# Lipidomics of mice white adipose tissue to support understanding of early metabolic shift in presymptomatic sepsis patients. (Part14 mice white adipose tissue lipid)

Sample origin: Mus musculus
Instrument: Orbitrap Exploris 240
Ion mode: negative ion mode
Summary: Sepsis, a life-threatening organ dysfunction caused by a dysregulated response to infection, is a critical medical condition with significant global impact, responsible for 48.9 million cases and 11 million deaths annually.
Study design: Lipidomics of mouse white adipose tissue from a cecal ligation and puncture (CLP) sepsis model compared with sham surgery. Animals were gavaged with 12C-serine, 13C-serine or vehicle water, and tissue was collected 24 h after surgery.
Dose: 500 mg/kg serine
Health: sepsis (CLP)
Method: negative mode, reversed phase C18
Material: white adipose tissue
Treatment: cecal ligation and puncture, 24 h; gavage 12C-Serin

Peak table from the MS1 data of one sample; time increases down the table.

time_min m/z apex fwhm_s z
6.29 981.077 3.9e5 14 -
6.30 778.043 3.3e5 3 -
6.30 769.148 3.1e5 6 1
6.31 788.073 2.4e5 4 -
6.32 780.042 3.5e5 4 -
6.32 297.153 1.9e5 12 -
6.32 365.884 1.7e5 15 -
6.33 755.175 7.7e5 6 1
6.33 816.070 6.8e5 8 1
6.33 806.041 6.0e5 6 -
6.33 831.043 5.7e5 7 1
6.33 203.074 4.5e5 5 -
6.33 844.013 3.1e5 6 1
6.33 743.153 2.9e5 5 -
6.33 744.148 2.6e5 5 -
6.33 594.090 2.2e5 7 -
6.33 837.054 2.2e5 6 -
6.33 689.167 1.5e5 7 -
6.34 1367.351 5.5e5 5 1
6.34 771.147 5.4e5 8 1
6.34 773.069 3.9e5 6 1
6.34 846.010 3.5e5 7 1
6.34 832.118 3.1e5 8 1
6.34 841.071 2.9e5 6 -
6.34 768.188 2.7e5 7 -
6.34 742.155 2.7e5 8 -
6.34 842.147 2.5e5 5 1
6.34 502.859 1.9e5 14 -
6.34 882.058 1.8e5 9 -
6.35 639.128 4.3e5 6 1
6.35 834.115 3.8e5 5 1
6.35 754.178 2.2e5 5 -
6.35 720.107 2.0e5 5 -
6.35 771.186 1.9e5 6 -
6.35 857.054 1.9e5 7 -
6.35 886.052 1.8e5 8 -
6.35 814.194 1.8e5 6 -
6.35 417.072 1.5e5 4 -
6.35 879.077 1.5e5 9 -
6.36 1420.263 2.9e5 5 1
6.36 736.172 2.7e5 7 -
6.36 867.129 2.5e5 6 -
6.36 766.094 2.3e5 5 -
6.36 813.192 2.0e5 6 -
6.36 774.143 1.7e5 7 -
6.37 728.108 9.4e5 6 -
6.37 807.043 4.4e5 6 -
6.37 614.131 3.5e5 6 1
6.37 868.048 3.3e5 6 1
6.37 757.173 3.3e5 8 -
6.37 855.132 3.2e5 6 1
6.37 1018.020 2.4e5 6 -
6.37 896.081 2.4e5 5 -
6.37 849.117 1.9e5 6 -
6.37 753.540 1.8e5 5 -
6.38 729.109 8.8e5 4 -
6.38 895.154 8.4e5 6 -
6.38 897.151 3.1e5 5 1
6.38 805.103 2.3e5 5 -
6.38 880.155 2.3e5 5 -
6.38 803.102 2.1e5 4 -
6.38 751.162 2.1e5 7 -
6.38 956.517 2.1e5 5 -
6.38 878.077 1.9e5 7 -
6.38 850.115 1.7e5 4 -
6.38 320.886 1.5e5 18 -
6.39 893.155 1.2e6 6 -
6.39 727.108 1.2e6 6 -
6.39 944.020 1.0e6 7 1
6.39 942.022 8.5e5 7 1
6.39 963.079 6.8e5 10 1
6.39 1028.049 3.5e5 8 1
6.39 881.155 2.6e5 6 1
6.39 804.103 2.6e5 5 -
6.39 1009.127 2.5e5 7 1
6.39 853.135 2.5e5 7 -
6.39 937.124 2.5e5 3 -
6.39 434.871 2.3e5 8 -
6.39 854.134 2.3e5 5 -
6.39 929.131 2.0e5 4 1
6.39 1007.148 1.9e5 4 -
6.39 493.242 1.8e5 14 -
6.40 933.125 8.4e5 7 1
6.40 1020.018 3.3e5 8 -
6.40 894.546 3.2e5 7 -
6.40 931.143 2.5e5 7 -
6.40 1019.021 1.9e5 7 -
6.42 210.950 3.7e5 10 -
6.42 221.025 2.3e5 13 -
6.42 877.129 1.6e5 5 -
6.43 1008.149 1.6e5 7 -
6.44 239.949 1.7e5 8 -
6.44 1102.069 1.5e5 5 1
6.44 1039.079 1.5e5 6 -
6.44 221.889 1.5e5 8 -
6.44 255.822 1.4e5 8 -
6.45 256.955 3.2e5 17 -
6.45 225.897 1.7e5 9 -
6.46 219.845 5.9e5 9 -
6.46 712.492 4.5e5 8 1
6.46 217.866 2.1e5 8 -
6.46 892.085 1.8e5 10 -
6.46 209.834 1.5e5 9 -
6.46 257.819 1.5e5 7 -
6.47 207.837 4.8e5 8 -
6.47 205.840 4.3e5 8 -
6.47 778.044 4.0e5 5 1
6.47 341.049 2.2e5 10 1
6.47 782.039 2.1e5 5 -
6.47 229.920 1.9e5 8 -
6.47 229.874 1.7e5 8 -
6.47 303.939 1.6e5 7 -
6.47 231.917 1.5e5 6 -
6.47 502.137 1.4e5 7 -
6.48 769.148 3.5e5 7 1
6.48 215.868 3.4e5 9 -
6.48 788.073 3.0e5 6 1
6.48 261.892 1.6e5 8 -
6.48 770.013 1.6e5 5 1
6.49 221.842 4.2e5 9 -
6.49 299.002 1.8e5 9 -
6.50 894.084 1.6e5 9 -
6.54 310.931 2.4e5 9 -
6.55 868.047 6.9e5 9 -
6.55 886.053 6.5e5 7 -
6.56 806.041 9.1e5 8 -
6.56 863.162 7.2e5 7 1
6.56 897.082 5.5e5 9 -
6.57 841.071 1.1e6 8 1
6.57 834.116 7.4e5 8 1
6.58 757.173 1.3e6 8 1
6.58 842.146 9.5e5 8 -
6.58 754.176 7.1e5 7 -
6.58 643.124 7.0e5 7 -
6.58 772.145 7.0e5 7 1
6.58 742.154 5.7e5 5 -
6.58 844.146 5.5e5 8 1
6.58 888.050 4.7e5 6 -
6.58 777.064 4.6e5 8 -
6.58 783.100 4.2e5 8 -
6.59 203.074 1.1e6 7 -
6.59 595.182 1.0e6 6 -
6.59 771.145 6.8e5 9 -
6.59 869.047 6.7e5 8 -
6.59 611.131 6.7e5 5 1
6.59 766.095 5.1e5 7 1
6.59 833.121 4.6e5 8 -
6.59 871.047 4.5e5 8 -
6.59 227.493 4.4e5 7 -
6.59 1425.259 4.3e5 7 -
6.59 829.046 4.2e5 3 -
6.59 784.099 4.0e5 8 -
6.59 845.083 3.8e5 8 -
6.60 774.069 1.2e6 9 -
6.60 751.160 9.1e5 7 1
6.60 1420.261 8.0e5 7 1
6.60 201.071 7.2e5 6 -
6.60 896.081 5.1e5 9 -
6.61 732.177 1.3e6 8 1
6.61 824.060 1.1e6 9 1
6.61 826.099 8.3e5 9 -
6.61 725.143 8.3e5 6 -
6.61 878.075 7.8e5 8 1
6.61 807.042 7.0e5 8 -
6.61 567.088 6.4e5 7 1
6.61 782.069 4.1e5 6 -
6.61 781.067 3.8e5 7 -
6.62 594.060 1.0e6 8 -
6.62 1424.259 6.7e5 7 -
6.62 776.067 6.7e5 8 -
6.62 870.046 5.7e5 10 -
6.64 827.100 8.0e5 8 -
6.64 843.147 7.3e5 10 -
6.67 804.104 7.1e5 5 1
6.68 803.103 7.1e5 11 -
6.68 555.231 2.2e5 3 -
6.68 553.233 1.9e5 3 -
6.69 624.205 1.5e5 5 -
6.70 556.217 8.0e5 7 1
6.70 953.122 5.0e5 6 1
6.70 590.197 4.2e5 6 1
6.70 207.976 2.0e5 17 -
6.71 550.183 1.2e6 5 1
6.71 569.195 4.3e5 5 -
6.71 571.192 2.9e5 5 -
6.71 544.194 2.8e5 5 1
6.71 968.174 2.3e5 5 1
6.71 491.359 1.6e5 9 1
6.72 591.329 3.0e5 6 1
6.72 600.224 2.4e5 5 1
6.72 297.047 2.0e5 7 -
6.72 967.174 2.0e5 7 -
6.72 881.212 1.5e5 7 -
6.73 547.322 2.0e5 6 1
6.73 314.078 1.7e5 8 -
6.74 877.126 2.8e5 7 1
6.75 744.139 1.4e5 13 -
6.77 1095.218 1.4e5 6 1
6.79 817.157 1.1e6 5 1
6.79 727.107 6.7e5 6 1
6.80 931.132 3.5e5 11 -
6.81 815.553 5.1e5 8 1
6.81 933.126 4.9e5 7 1
6.81 799.138 3.5e5 11 -
6.81 877.523 2.8e5 8 1
6.81 930.132 2.4e5 11 -
6.81 737.537 1.7e5 9 1
6.81 945.510 1.6e5 9 2
6.81 271.921 1.4e5 29 -
6.82 947.178 3.4e5 14 -
6.83 952.051 7.8e5 5 1
6.83 962.079 6.3e5 6 1
6.83 967.104 3.4e5 13 -
6.83 944.020 2.4e5 6 1
6.83 960.070 2.3e5 24 -
6.83 942.022 2.0e5 5 1
6.85 1007.148 8.9e5 13 1
6.85 932.133 2.1e5 12 -
6.85 204.974 1.4e5 26 -
6.87 738.507 8.5e5 7 1
6.87 929.132 2.9e5 11 -
6.87 956.150 2.9e5 11 1
6.89 850.560 1.1e6 8 1
6.89 958.072 3.4e5 25 1
6.90 1022.016 2.9e5 11 -
6.91 249.978 1.3e6 3 1
6.91 1028.050 1.1e6 9 1
6.91 1038.078 1.1e6 6 1
6.91 235.926 1.1e6 4 -
6.91 221.025 6.2e5 20 1
6.91 239.949 6.0e5 5 -
6.91 968.102 5.3e5 13 1
6.91 225.897 5.3e5 5 -
6.91 352.853 5.2e5 3 -
6.91 966.104 5.0e5 15 -
6.91 976.132 4.7e5 3 1
6.91 231.931 4.5e5 3 -
6.91 1018.021 3.7e5 11 -
6.91 956.071 2.9e5 22 1
6.91 949.177 2.7e5 13 -
6.91 205.988 2.4e5 3 -
6.91 241.946 2.4e5 5 -
6.91 1026.068 2.3e5 17 1
6.91 227.894 2.2e5 4 -
6.91 313.968 2.2e5 15 -
6.91 1036.096 2.1e5 5 1
6.91 361.889 1.9e5 2 -
6.91 323.997 1.4e5 3 -
6.92 770.512 1.8e5 7 1
6.94 1020.019 4.9e5 11 1
6.94 1019.022 3.4e5 11 -
6.94 1023.015 1.6e5 11 -
6.96 303.939 2.0e5 24 -
6.97 750.529 2.3e5 9 1
6.97 221.889 1.4e5 23 -
7.03 1104.066 2.1e5 13 1
7.04 1102.068 1.8e5 12 1
7.06 782.637 1.2e6 9 1
7.07 876.575 1.5e5 11 1
7.15 834.529 3.2e5 9 1
7.20 203.087 1.8e5 11 -
7.21 920.171 4.0e5 7 1
7.21 894.092 3.4e5 9 1
7.21 919.094 3.2e5 7 1
7.21 904.127 2.9e5 7 1
7.21 930.198 2.5e5 6 1
7.21 923.102 2.1e5 4 1
7.21 964.075 2.0e5 9 1
7.21 956.096 1.9e5 7 1
7.21 912.134 1.9e5 9 1
7.21 974.104 1.6e5 7 1
7.21 365.884 1.6e5 84 -
7.21 934.132 1.6e5 9 1
7.21 901.244 1.5e5 7 1
7.21 913.064 1.4e5 5 -
7.22 859.198 3.2e5 8 1
7.22 815.233 2.1e5 5 1
7.22 884.059 1.8e5 13 -
7.22 962.077 1.4e5 11 1
7.23 817.157 2.7e5 7 1
7.23 952.052 2.4e5 9 1
7.23 948.069 2.2e5 9 1
7.23 909.065 1.9e5 8 1
7.23 946.072 1.7e5 8 1
7.23 863.158 1.5e5 7 -
7.23 727.108 1.4e5 8 1
7.24 911.062 2.4e5 7 1
7.24 933.132 2.2e5 9 -
7.24 942.024 1.5e5 8 1
7.25 893.153 2.1e5 15 -
7.25 944.020 1.8e5 8 1
7.25 895.154 1.7e5 17 -
7.30 1028.052 1.7e5 8 1
7.31 958.071 2.4e5 9 -
7.33 255.822 1.7e5 52 -
7.35 956.074 1.8e5 8 1
7.35 885.551 1.7e5 8 1
7.36 970.103 1.6e5 11 1
7.37 830.495 1.5e5 9 1
7.38 512.166 1.4e5 17 -
7.40 215.868 6.1e5 17 -
7.40 207.837 5.7e5 44 -
7.40 205.840 5.7e5 46 -
7.40 217.866 4.2e5 15 -
7.40 229.920 3.6e5 16 -
7.40 231.918 2.3e5 17 -
7.40 352.853 2.3e5 3 -
7.40 231.931 1.6e5 3 -
7.40 241.946 1.5e5 9 -
7.41 219.845 7.6e5 50 -
7.41 221.842 4.8e5 52 -
7.41 894.547 3.4e5 9 1
7.41 261.892 2.8e5 18 -
7.41 263.889 1.7e5 16 -
7.41 219.892 1.5e5 20 -
7.42 956.517 1.6e5 9 1
7.43 209.834 2.1e5 46 -
7.43 502.138 2.1e5 17 1
7.43 560.205 1.4e5 7 1
7.45 257.819 1.8e5 19 -
7.48 746.513 3.4e5 9 1
7.48 720.497 1.4e5 9 1
7.52 912.030 8.4e5 8 1
7.52 918.026 1.5e5 8 -
7.53 904.001 3.3e5 7 1
7.53 964.074 1.9e5 3 -
7.56 892.171 4.2e5 8 -
7.56 947.019 3.2e5 6 1
7.56 433.871 1.8e5 5 -
7.57 894.161 5.6e5 9 -
7.57 982.082 2.7e5 8 1
7.57 858.189 2.2e5 7 -
7.57 201.071 2.0e5 14 -
7.57 882.151 1.7e5 8 -
7.57 981.063 1.7e5 5 -
7.58 942.021 8.0e5 7 1
7.58 945.083 5.4e5 5 1
7.58 1000.093 3.4e5 7 1
7.58 964.047 3.1e5 3 -
7.58 902.001 2.5e5 7 1
7.58 917.025 2.3e5 8 -
7.58 949.088 2.0e5 7 -
7.58 854.134 1.9e5 8 -
7.59 852.575 1.3e6 11 1
7.59 819.155 1.2e6 9 1
7.59 920.081 9.4e5 6 1
7.59 944.020 9.3e5 6 1
7.59 749.581 9.2e5 6 1
7.59 815.178 8.6e5 8 1
7.59 203.087 7.7e5 16 -
7.59 930.114 7.1e5 9 -
7.59 931.107 6.8e5 6 -
7.59 729.107 5.8e5 8 1
7.59 966.095 4.2e5 9 -
7.59 946.152 4.1e5 8 -
7.59 653.089 3.1e5 8 1
7.59 838.185 2.9e5 9 -
7.59 570.466 1.7e5 7 -
7.59 811.127 1.4e5 9 -
7.60 818.157 1.3e6 9 -
7.60 727.108 8.9e5 9 -
7.60 728.109 6.9e5 9 -
7.60 580.495 5.8e5 8 1
7.60 859.185 5.7e5 9 1
7.60 901.180 2.8e5 8 1
7.60 203.074 2.6e5 16 -
7.60 880.153 2.4e5 8 1
7.60 856.133 2.2e5 8 -
7.60 297.153 1.7e5 13 -
7.62 964.081 5.2e5 7 1
7.62 853.134 2.7e5 8 -
7.62 671.099 2.3e5 7 1
7.63 855.133 2.2e5 9 -
7.64 837.186 5.6e5 8 -
7.65 962.081 6.4e5 4 1
7.65 887.051 4.5e5 12 -
7.65 954.119 2.0e5 11 1
7.65 977.128 1.8e5 7 -
7.66 883.056 1.1e6 12 -
7.66 898.081 4.3e5 10 -
7.66 810.528 2.2e5 10 1
7.66 1130.463 2.2e5 10 -
7.66 931.154 2.1e5 7 -
7.66 915.090 1.8e5 8 -
7.67 792.531 7.0e5 9 1
7.67 877.159 6.1e5 9 -
7.67 872.554 3.1e5 10 -
7.67 686.151 2.7e5 7 -
7.67 922.495 2.5e5 8 -
7.67 858.116 2.0e5 6 1
7.67 916.540 2.0e5 9 -
7.67 990.478 1.7e5 9 1
7.68 593.122 1.2e6 8 1
7.68 757.191 7.5e5 6 1
7.68 256.955 4.8e5 27 -
7.68 685.150 3.7e5 6 -
7.68 847.086 3.5e5 8 1
7.68 954.508 2.0e5 8 -
7.68 967.174 1.6e5 5 -
7.68 879.121 1.6e5 6 -
